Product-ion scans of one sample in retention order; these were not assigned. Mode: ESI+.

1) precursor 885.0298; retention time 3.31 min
269.041|79
341.991|166
343.987|46
368.976|81
370.968|42
385.009|45
394.985|57
401.004|71
403.008|69
453.014|999
454.017|359
455.013|900
456.018|219
457.018|67

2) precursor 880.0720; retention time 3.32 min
320.049|279
338.986|199
339.991|999
340.990|237
341.989|898
355.018|481
357.014|316
366.977|603
367.984|200
368.980|426
399.006|851
401.003|734
402.005|215
453.011|248

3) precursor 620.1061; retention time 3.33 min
213.062|42
269.046|999
270.048|215
301.073|65
302.077|30
309.016|47
327.018|47
329.052|73
345.030|203
346.031|29
363.040|164
375.038|79
393.053|108
470.075|81

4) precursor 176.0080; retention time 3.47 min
77.001|66
77.988|85
86.003|132
86.992|303
92.953|56
95.010|999
95.998|78
97.001|100
104.015|745
107.003|62
107.989|94
116.002|266
125.013|208
161.867|43

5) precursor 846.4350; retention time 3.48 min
85.028|58
107.091|67
119.086|999
120.091|60
129.057|37
135.081|392
147.062|54
175.121|45
259.096|43
274.962|51
281.141|223
415.214|671
416.220|233
432.241|67

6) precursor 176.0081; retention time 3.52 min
76.999|152
86.004|182
93.914|100
95.009|999
96.001|134
104.013|558
116.005|526
118.987|53
125.011|73
125.979|52
139.025|44

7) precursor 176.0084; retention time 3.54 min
85.998|314
86.999|158
95.008|999
95.076|151
95.999|280
97.002|112
97.996|135
102.020|87
103.998|82
104.014|333
116.006|452
121.002|195
125.012|346
146.006|376

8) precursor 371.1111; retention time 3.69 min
214.062|53
243.025|49
269.039|55
280.037|70
281.044|60
282.045|79
285.057|67
287.056|398
288.062|60
297.048|75
298.046|518
299.046|74
313.072|999
314.071|180

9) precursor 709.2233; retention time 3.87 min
257.045|26
285.039|999
286.042|150
287.040|15
353.098|12
355.118|364
356.120|65

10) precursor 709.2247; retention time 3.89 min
229.050|14
257.045|15
285.039|999
286.043|109
287.038|14
355.117|262
356.115|17

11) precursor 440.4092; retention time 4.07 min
81.070|39
84.077|30
85.063|131
102.091|171
123.116|49
147.116|18
283.225|38
283.258|399
284.259|97
300.286|101
301.270|20
340.315|535
341.318|21
440.404|999

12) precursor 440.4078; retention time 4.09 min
85.060|76
102.087|26
102.859|27
103.087|34
128.109|31
179.135|38
283.254|163
284.260|118
300.277|25
340.283|47
340.315|420
341.305|33
422.390|30
440.404|999

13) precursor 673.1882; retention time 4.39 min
91.021|36
261.038|42
271.024|39
285.039|788
286.045|104
289.034|307
304.055|216
318.303|31
319.036|30
319.082|999
320.082|148
331.039|50
332.103|37
355.119|103

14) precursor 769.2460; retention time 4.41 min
285.041|675
286.044|76
299.057|43
316.055|54
323.057|61
324.061|42
327.053|130
331.081|360
342.076|216
345.100|83
357.099|631
358.099|116
415.141|999
416.145|250

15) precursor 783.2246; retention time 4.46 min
289.036|185
304.059|156
319.083|999
320.086|153
323.058|141
337.072|50
349.073|143
350.075|45
357.101|86
381.101|100
407.114|178
415.139|89
465.157|471
466.162|133

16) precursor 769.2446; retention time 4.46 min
285.041|445
286.044|49
316.061|55
319.083|96
327.051|63
331.081|267
332.084|41
342.077|90
345.095|65
355.119|90
357.099|481
358.100|58
415.141|999
416.145|178

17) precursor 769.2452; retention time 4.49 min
285.040|541
286.043|105
316.058|50
319.082|89
327.050|69
331.084|234
342.076|110
343.081|51
345.099|64
355.119|91
357.099|495
358.103|85
415.140|999
416.146|148

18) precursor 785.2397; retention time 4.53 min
289.037|173
304.061|185
319.084|999
320.087|143
323.056|145
357.101|99
365.104|63
383.114|122
391.122|97
409.131|180
415.141|96
449.165|75
467.175|536
468.177|94

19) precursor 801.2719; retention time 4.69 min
289.034|161
297.038|68
304.059|241
319.081|999
320.084|148
323.056|344
324.062|48
357.099|72
367.118|93
381.100|213
393.139|96
415.139|75
451.177|418
452.181|104

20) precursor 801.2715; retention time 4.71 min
289.034|218
297.036|119
304.056|238
311.056|83
319.082|999
320.087|90
323.056|554
324.059|82
357.097|112
367.120|81
381.099|243
393.132|170
451.177|504
452.179|103

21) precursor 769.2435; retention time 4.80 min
285.038|375
286.040|64
316.058|75
327.049|59
331.080|332
332.083|47
342.073|127
345.097|69
355.117|43
357.096|467
358.096|85
415.138|999
416.142|163
769.250|46

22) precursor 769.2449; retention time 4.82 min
285.038|438
286.042|83
316.056|107
319.079|45
327.049|104
331.078|361
332.082|70
342.071|137
345.092|110
355.113|67
357.095|556
358.100|84
415.137|999
416.141|165

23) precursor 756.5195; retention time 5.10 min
95.085|205
123.080|381
125.096|879
139.110|167
149.096|637
153.090|768
167.108|453
185.118|520
207.137|172
265.182|237
671.460|669
689.471|999
690.472|244
707.474|377

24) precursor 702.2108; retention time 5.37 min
91.058|351
167.057|195
223.066|311
225.046|832
267.002|160
283.038|154
285.013|507
297.088|250
299.065|999
355.072|529
359.033|244
371.104|582
429.092|212
445.124|252

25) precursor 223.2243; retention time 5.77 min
81.071|171
91.052|292
93.071|506
96.934|123
106.048|164
107.085|284
108.097|202
109.061|168
122.101|181
123.109|191
135.115|128
149.129|389
150.134|999
206.196|456

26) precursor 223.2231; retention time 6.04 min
81.066|85
91.053|109
92.056|121
93.068|215
94.072|244
106.048|169
107.083|400
121.083|91
121.103|93
122.102|165
149.131|276
150.134|999
164.148|189
206.193|148

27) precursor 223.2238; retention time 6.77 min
79.021|181
93.069|127
94.072|70
96.049|59
105.045|106
107.087|103
108.091|107
109.101|100
121.101|238
133.102|62
134.048|66
149.138|223
150.138|999
206.194|95

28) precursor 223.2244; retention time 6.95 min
80.947|154
82.069|118
93.069|188
94.075|179
95.086|123
96.088|131
105.041|108
107.085|143
121.101|249
135.118|141
149.131|792
150.137|999
154.952|118
206.203|336

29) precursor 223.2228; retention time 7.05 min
81.074|92
92.057|145
93.069|165
96.090|76
105.047|169
105.071|82
106.068|76
107.088|287
109.067|116
109.104|99
149.134|303
149.949|87
150.137|999
206.206|120

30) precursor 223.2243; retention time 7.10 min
80.060|131
92.056|160
93.071|325
95.050|190
96.092|227
107.080|141
108.090|162
109.101|162
121.103|362
122.108|212
124.121|146
135.117|195
149.131|232
150.135|999

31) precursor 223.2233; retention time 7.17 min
93.071|736
94.071|132
105.047|174
107.086|336
108.091|312
123.108|85
124.121|219
134.106|106
149.134|540
150.135|999
151.137|89
205.195|72
206.198|295
223.219|105

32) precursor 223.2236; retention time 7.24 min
81.072|141
91.055|224
92.056|160
93.065|136
94.073|131
107.083|264
119.089|187
122.109|168
134.108|135
135.116|193
136.122|143
149.133|219
150.136|999
206.203|101

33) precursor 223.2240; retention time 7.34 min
94.068|144
95.085|108
105.045|94
105.069|351
106.071|170
107.085|432
108.088|239
121.103|105
124.113|97
134.074|92
135.118|90
150.137|999
206.195|397
207.193|91

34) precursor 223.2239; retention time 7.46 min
81.034|139
92.058|97
93.068|140
103.057|122
107.085|249
108.091|150
110.096|175
124.120|104
135.115|104
136.121|356
138.135|118
149.133|420
150.137|999
205.202|101

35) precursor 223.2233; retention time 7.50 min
79.055|156
82.073|201
94.070|144
96.048|109
105.047|207
106.046|170
106.074|121
107.085|344
108.087|140
110.980|83
121.102|85
149.135|478
150.137|999
206.201|284

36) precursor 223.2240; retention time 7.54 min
91.054|358
92.057|277
93.055|126
94.076|452
96.087|288
105.064|240
106.051|144
107.086|452
108.088|351
124.118|121
149.131|999
150.139|632
151.141|204
206.199|886

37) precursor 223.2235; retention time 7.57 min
80.060|100
81.070|77
93.068|169
105.070|180
106.074|134
107.086|152
108.089|181
121.100|152
134.077|71
135.115|74
149.132|171
150.135|999
206.195|215
223.222|83

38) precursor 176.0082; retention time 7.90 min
76.998|92
77.988|51
78.987|35
86.004|220
86.992|105
95.009|999
95.999|176
104.014|610
107.000|47
116.006|324
117.996|44
120.960|30
125.010|72
146.007|62

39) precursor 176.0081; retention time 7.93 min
77.001|67
77.989|18
86.004|374
86.903|18
86.993|154
95.009|999
95.998|115
104.014|516
105.012|17
116.006|252
117.998|16
118.995|19
125.012|128
146.007|114

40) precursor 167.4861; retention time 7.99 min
78.018|226
91.986|456
92.991|220
97.013|280
99.999|591
102.000|999
108.016|505
109.009|894
118.942|152
120.941|255
137.926|255
138.987|290
140.918|163
153.995|145

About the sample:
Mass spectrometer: Maxis II HD Bruker q-TOF
Preparation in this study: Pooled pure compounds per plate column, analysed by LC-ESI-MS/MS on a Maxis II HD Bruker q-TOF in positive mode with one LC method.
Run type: standard
Study: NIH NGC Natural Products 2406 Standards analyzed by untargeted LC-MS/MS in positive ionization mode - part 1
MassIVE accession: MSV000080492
